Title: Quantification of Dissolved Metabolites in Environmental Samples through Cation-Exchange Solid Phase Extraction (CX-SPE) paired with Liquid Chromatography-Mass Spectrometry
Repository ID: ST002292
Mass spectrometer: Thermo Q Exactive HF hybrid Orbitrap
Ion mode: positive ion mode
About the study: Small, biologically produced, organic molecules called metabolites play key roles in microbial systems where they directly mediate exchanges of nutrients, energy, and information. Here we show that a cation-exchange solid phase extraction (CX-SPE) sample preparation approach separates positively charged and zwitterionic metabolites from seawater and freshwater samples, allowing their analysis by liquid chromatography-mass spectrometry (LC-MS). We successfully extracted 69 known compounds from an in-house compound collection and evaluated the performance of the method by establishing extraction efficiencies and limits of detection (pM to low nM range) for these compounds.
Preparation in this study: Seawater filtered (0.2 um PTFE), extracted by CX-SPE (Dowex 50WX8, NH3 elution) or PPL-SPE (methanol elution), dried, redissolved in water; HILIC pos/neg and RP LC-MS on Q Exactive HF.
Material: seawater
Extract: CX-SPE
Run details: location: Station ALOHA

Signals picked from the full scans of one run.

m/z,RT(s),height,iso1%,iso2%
102.067,732,1.0e5,-,-
103.087,732,7.9e4,-,-
130.098,732,6.8e4,-,-
117.066,732,6.2e4,-,-
118.061,732,6.1e4,-,-
99.092,732,5.7e4,-,-
156.991,732,5.5e4,-,-
274.996,732,4.9e4,-,-
154.098,732,4.4e4,-,-
142.098,732,4.0e4,-,-
116.082,732,3.5e4,-,-
128.118,732,3.5e4,-,-
150.103,732,3.4e4,-,-
137.082,732,3.1e4,-,-
158.986,732,2.6e4,-,-
139.098,732,2.4e4,-,-
152.118,732,2.1e4,-,-
170.129,732,2.0e4,-,-
296.978,732,2.0e4,-,-
88.087,732,1.8e4,-,-
160.108,732,1.7e4,-,-
86.072,732,1.7e4,-,-
114.067,733,3.6e4,-,-
201.033,734,1.4e5,-,-
316.023,734,2.5e4,-,-
223.015,735,2.5e4,-,-
382.877,738,2.4e4,-,-
144.081,741,2.4e4,-,-
108.045,741,2.0e4,-,-
133.063,741,1.9e4,-,-
112.062,742,7.4e4,-,-
136.022,742,6.9e4,-,-
300.885,742,6.3e4,-,-
96.056,742,5.8e4,-,-
179.012,742,2.7e4,-,-
106.066,742,2.5e4,-,-
219.098,742,2.1e4,-,-
70.041,742,1.9e4,-,-
120.081,742,1.8e4,-,-
402.884,742,1.7e4,-,-
374.029,742,1.7e4,-,-
209.154,742,1.7e4,-,-
148.112,742,1.7e4,-,-
157.134,743,2.1e4,-,-
170.097,743,1.7e4,-,-
290.884,744,1.6e4,-,-
213.094,745,3.1e4,-,-
318.900,745,1.8e4,-,-
243.149,745,1.7e4,-,-
146.926,745,1.7e4,-,-
134.097,745,1.7e4,-,-
226.905,749,2.0e4,-,-
176.067,750,7.2e4,-,-
230.150,750,2.3e4,-,-
402.016,750,1.9e4,-,-
202.934,752,2.1e4,-,-
106.053,753,3.4e4,-,-
322.867,754,2.0e4,-,-
216.095,754,2.0e4,-,-
204.033,757,3.8e4,-,-
187.006,757,2.0e4,-,-
370.963,757,1.7e4,-,-
179.035,759,1.5e5,-,-
337.153,759,3.4e4,-,-
437.101,759,3.4e4,-,-
398.125,759,2.8e4,-,-
457.087,759,2.4e4,-,-
495.116,759,1.8e4,-,-
545.110,759,1.6e4,-,-
371.187,760,1.2e5,-,-
588.233,760,1.2e5,-,-
435.105,760,9.7e4,-,-
461.128,760,9.0e4,-,-
483.110,760,7.9e4,-,-
181.034,760,7.3e4,-,-
393.120,760,5.5e4,-,-
505.092,760,2.9e4,-,-
374.195,760,2.7e4,-,-
587.750,760,2.4e4,-,-
629.093,760,1.8e4,-,-
379.150,761,2.8e4,-,-
610.215,761,1.8e4,-,-
89.042,761,1.8e4,-,-
375.139,761,1.7e4,-,-
521.180,764,3.2e4,-,-
252.048,764,1.7e4,-,-
87.092,765,1.4e5,-,-
106.053,765,3.7e4,-,-
543.162,765,2.5e4,-,-
133.064,765,1.9e4,-,-
239.149,766,1.7e4,-,-
286.956,766,1.7e4,-,-
587.250,767,3.7e4,-,-
355.021,767,3.3e4,-,-
428.082,767,1.7e4,-,-
458.052,767,1.7e4,-,-
216.995,768,1.4e5,-,-
228.997,768,1.2e5,-,-
127.025,768,8.6e4,-,-
238.976,768,6.8e4,-,-
378.111,768,6.0e4,-,-
294.969,768,5.9e4,-,-
400.093,768,5.1e4,-,-
333.039,768,4.7e4,-,-
246.964,768,4.2e4,-,-
311.057,768,3.4e4,-,-
204.979,768,2.9e4,-,-
162.998,768,2.1e4,-,-
172.024,768,2.1e4,-,-
383.010,768,2.0e4,-,-
248.961,768,1.7e4,-,-
334.962,769,2.0e4,-,-
278.969,769,1.9e4,-,-
195.013,771,2.5e4,-,-
184.980,772,2.4e4,-,-
422.075,773,1.8e4,-,-
87.092,778,1.6e5,-,-
296.053,779,6.7e4,-,-
322.867,782,1.8e4,-,-
164.107,784,1.7e4,-,-
362.023,785,5.6e4,-,-
292.876,785,3.9e4,-,-
250.892,785,3.8e4,-,-
212.056,785,2.9e4,-,-
450.341,785,1.7e4,-,-
317.997,785,1.7e4,-,-
240.918,786,3.3e4,-,-
402.016,786,2.9e4,-,-
217.089,786,2.1e4,-,-
232.912,787,1.9e4,-,-
352.047,787,1.9e4,-,-
415.212,787,1.7e4,-,-
402.883,789,2.1e4,-,-
130.958,789,1.8e4,-,-
214.984,790,2.8e4,-,-
184.920,794,2.9e4,-,-
370.963,794,1.8e4,-,-
252.025,795,4.2e4,-,-
422.869,798,2.8e4,-,-
313.996,798,1.7e4,-,-
120.941,801,1.9e4,-,-
146.926,804,2.0e4,-,-
113.108,806,1.2e5,-,-
156.991,806,1.1e5,-,-
139.988,806,6.5e4,-,-
99.092,806,4.9e4,-,-
158.986,806,4.3e4,-,-
115.964,806,3.1e4,-,-
141.983,806,2.8e4,-,-
152.118,806,1.9e4,-,-
100.051,806,1.8e4,-,-
139.097,806,1.7e4,-,-
209.013,809,2.3e4,-,-
202.934,811,2.8e4,-,-
178.993,813,3.8e4,-,-
200.975,814,2.8e4,-,-
144.113,817,1.8e4,-,-
164.930,819,3.4e4,-,-
274.910,820,1.1e5,-,-
226.905,821,3.3e4,-,-
198.965,821,2.8e4,-,-
230.917,822,4.4e4,-,-
340.882,822,4.2e4,-,-
296.918,822,3.2e4,-,-
142.948,822,2.4e4,-,-
222.950,822,1.9e4,-,-
318.901,823,3.1e4,-,-
220.947,823,1.8e4,-,-
186.912,824,3.4e4,-,-
78.956,826,5.0e4,-,-
290.884,827,2.2e4,-,-
282.962,827,2.1e4,-,-
294.952,828,5.4e4,-,-
220.925,828,1.7e4,-,-
260.981,829,4.0e4,-,-
332.869,830,1.7e4,-,-
322.910,833,2.4e4,-,-
305.048,833,1.8e4,-,-
308.939,834,1.7e4,-,-
319.107,834,1.7e4,-,-
246.965,836,6.9e4,-,-
287.991,837,2.5e4,-,-
202.922,837,2.2e4,-,-
268.947,838,5.5e4,-,-
87.092,839,1.6e5,-,-
213.094,839,2.5e4,-,-
92.071,840,5.3e4,-,-
380.875,849,2.0e4,-,-
204.913,850,6.3e4,-,-
270.885,850,3.3e4,-,-
180.895,850,2.3e4,-,-
340.042,850,2.2e4,-,-
194.988,850,1.9e4,-,-
310.877,851,1.8e4,-,-
374.911,858,4.6e4,-,-
326.905,858,3.1e4,-,-
480.035,858,2.5e4,-,-
214.960,858,2.1e4,-,-
304.923,860,4.8e4,-,-
308.939,861,1.2e5,-,-
309.974,861,5.4e4,-,-
352.929,861,2.3e4,-,-
448.959,862,1.3e5,18,-
458.053,862,1.1e5,20,-
465.985,862,1.0e5,24,-
286.957,862,5.9e4,-,-
486.915,862,5.6e4,-,-
492.923,862,5.3e4,-,-
193.002,862,4.7e4,-,-
590.890,862,4.4e4,-,-
284.921,862,4.1e4,-,-
208.934,862,4.0e4,-,-
414.930,862,2.3e4,-,-
542.915,862,2.1e4,-,-
524.904,862,2.0e4,-,-
439.048,862,2.0e4,-,-
147.055,862,1.9e4,-,-
126.078,862,1.8e4,-,-
200.968,862,1.8e4,-,-
694.917,863,7.7e4,32,20
444.003,863,4.3e4,-,-
554.923,863,2.9e4,-,-
306.921,863,2.1e4,-,-
324.914,863,2.1e4,-,-
194.997,863,2.0e4,-,-
677.073,863,1.9e4,-,-
137.071,863,1.7e4,-,-
262.939,865,7.7e4,-,-
248.961,865,4.5e4,-,-
461.030,865,3.2e4,-,-
514.905,865,2.1e4,-,-
269.950,865,2.1e4,-,-
576.905,865,1.9e4,-,-
148.097,865,1.7e4,-,-
682.029,866,5.7e4,-,-
528.899,866,2.0e4,-,-
198.149,867,1.9e4,-,-
366.914,870,1.4e5,-,-
578.002,870,2.1e4,-,-
180.982,870,1.9e4,-,-
612.872,870,1.8e4,-,-
582.918,870,1.8e4,-,-
140.986,871,9.8e4,-,-
207.018,871,5.7e4,-,-
364.935,871,2.9e4,-,-
380.924,872,6.8e4,-,-
358.942,872,6.5e4,-,-
77.039,872,1.7e4,-,-
335.978,872,1.6e4,-,-
126.970,873,4.3e4,-,-
254.980,873,2.4e4,-,-
388.896,875,4.7e4,-,-
278.903,875,2.0e4,-,-
232.998,875,1.9e4,-,-
196.941,877,8.0e4,-,-
262.913,877,4.0e4,-,-
230.917,877,3.4e4,-,-
262.960,877,2.8e4,-,-
276.962,877,1.9e4,-,-
82.946,877,1.8e4,-,-
302.905,878,2.3e4,-,-
346.055,879,5.0e4,-,-
172.923,879,2.2e4,-,-
322.911,880,1.7e4,-,-
134.967,881,1.0e5,-,-
276.898,881,9.5e4,-,-
268.926,881,3.8e4,-,-
290.908,881,2.7e4,-,-
368.037,881,2.4e4,-,-
388.875,881,2.2e4,-,-
466.004,881,1.9e4,-,-
298.880,882,5.5e4,-,-
487.986,882,2.1e4,-,-
338.872,882,2.0e4,-,-
442.860,882,1.8e4,-,-
396.847,885,2.7e4,-,-
310.877,885,2.4e4,-,-
204.913,886,1.3e5,-,-
180.895,886,7.5e4,-,-
270.885,886,4.5e4,-,-
166.916,886,3.8e4,-,-
220.887,886,2.3e4,-,-
418.829,886,2.2e4,-,-
186.953,886,2.1e4,-,-
495.958,886,1.9e4,-,-
254.916,886,1.9e4,-,-
286.866,886,1.7e4,-,-
306.852,887,8.2e4,-,-
376.008,887,2.7e4,-,-
426.801,887,1.9e4,-,-
404.819,888,8.5e4,-,-
207.109,888,7.3e4,-,-
300.844,888,2.8e4,-,-
524.769,889,3.6e4,-,-
118.117,889,1.7e4,-,-
424.848,890,2.5e4,-,-
164.971,890,1.8e4,-,-
184.949,891,1.1e5,-,-
304.899,891,5.2e4,-,-
158.913,891,4.5e4,-,-
296.046,891,4.4e4,-,-
240.906,892,7.5e4,-,-
335.102,892,7.0e4,-,-
451.994,892,1.9e4,-,-
455.860,892,1.7e4,-,-
111.081,892,1.7e4,-,-
372.927,893,6.5e4,-,-
607.870,893,4.8e4,-,-
178.986,893,4.0e4,-,-
290.073,893,8.8e4,-,-
487.921,893,6.4e4,-,-
482.965,893,5.9e4,-,-
251.991,893,3.5e4,-,-
727.819,893,2.5e4,-,-
832.902,893,2.2e4,-,-
218.975,893,1.8e4,-,-
104.107,894,4.5e4,-,-
135.024,894,2.2e4,-,-
139.979,895,1.9e4,-,-
252.977,896,1.6e5,-,-
248.022,896,1.3e5,-,-
367.971,896,7.6e4,-,-
712.953,896,4.4e4,-,-
230.995,896,3.2e4,-,-
478.010,896,3.0e4,-,-
827.947,896,2.6e4,-,-
293.098,896,2.3e4,-,-
260.002,896,1.7e4,-,-
217.077,897,1.4e5,-,-
597.959,897,5.8e4,-,-
105.045,897,5.6e4,-,-
235.951,897,5.0e4,-,-
216.079,897,4.5e4,-,-
363.016,897,3.7e4,-,-
179.010,897,3.7e4,-,-
593.004,897,2.8e4,-,-
120.957,897,1.9e4,-,-
397.398,897,1.9e4,-,-
717.909,898,3.7e4,-,-
98.985,898,1.7e4,-,-
602.915,899,5.9e4,-,-
223.977,899,3.1e4,-,-
292.015,899,2.3e4,-,-
336.326,899,1.9e4,-,-
722.864,900,3.0e4,-,-
349.118,902,1.0e5,15,-
194.085,902,8.9e4,-,-
377.882,902,6.8e4,-,-
492.876,902,5.1e4,-,-
497.832,902,4.6e4,-,-
313.143,902,2.7e4,-,-
742.685,902,1.8e4,-,-
334.118,902,1.8e4,-,-
257.933,903,1.6e5,-,-
612.826,903,3.8e4,-,-
390.145,903,2.8e4,-,-
220.916,904,1.2e5,-,-
264.884,904,7.2e4,-,-
340.866,904,6.8e4,-,-
252.138,904,4.9e4,-,-
398.811,904,4.5e4,-,-
384.832,904,4.0e4,-,-
617.781,904,3.2e4,-,-
737.730,904,2.2e4,-,-
170.118,904,2.0e4,-,-
183.965,905,1.3e5,-,-
502.787,905,1.1e5,-,-
278.862,905,8.2e4,-,-
622.736,905,5.1e4,-,-
593.925,905,4.5e4,-,-
460.815,905,4.4e4,-,-
144.934,905,4.0e4,-,-
518.761,905,2.3e4,-,-
451.994,905,2.2e4,-,-
591.404,905,2.2e4,-,-
504.783,905,2.2e4,-,-
492.324,905,2.2e4,-,-
644.718,905,2.0e4,-,-
580.764,905,1.8e4,-,-
313.997,905,1.7e4,-,-
475.972,905,1.7e4,-,-
354.027,906,1.5e5,9,10
473.976,906,1.0e5,-,-
404.819,906,8.7e4,-,-
272.970,906,7.7e4,-,-
524.769,906,4.7e4,-,-
396.925,906,3.9e4,-,-
300.844,906,2.9e4,-,-
713.874,906,1.8e4,-,-
420.793,906,1.8e4,-,-
426.801,907,3.7e4,-,-
342.900,907,1.7e4,-,-
495.958,908,2.1e4,-,-
448.784,908,1.9e4,-,-
276.976,909,4.4e4,-,-
166.916,909,4.3e4,-,-
346.844,909,3.9e4,-,-
322.826,909,2.2e4,-,-
180.895,910,6.7e4,-,-
306.852,911,1.2e5,-,-
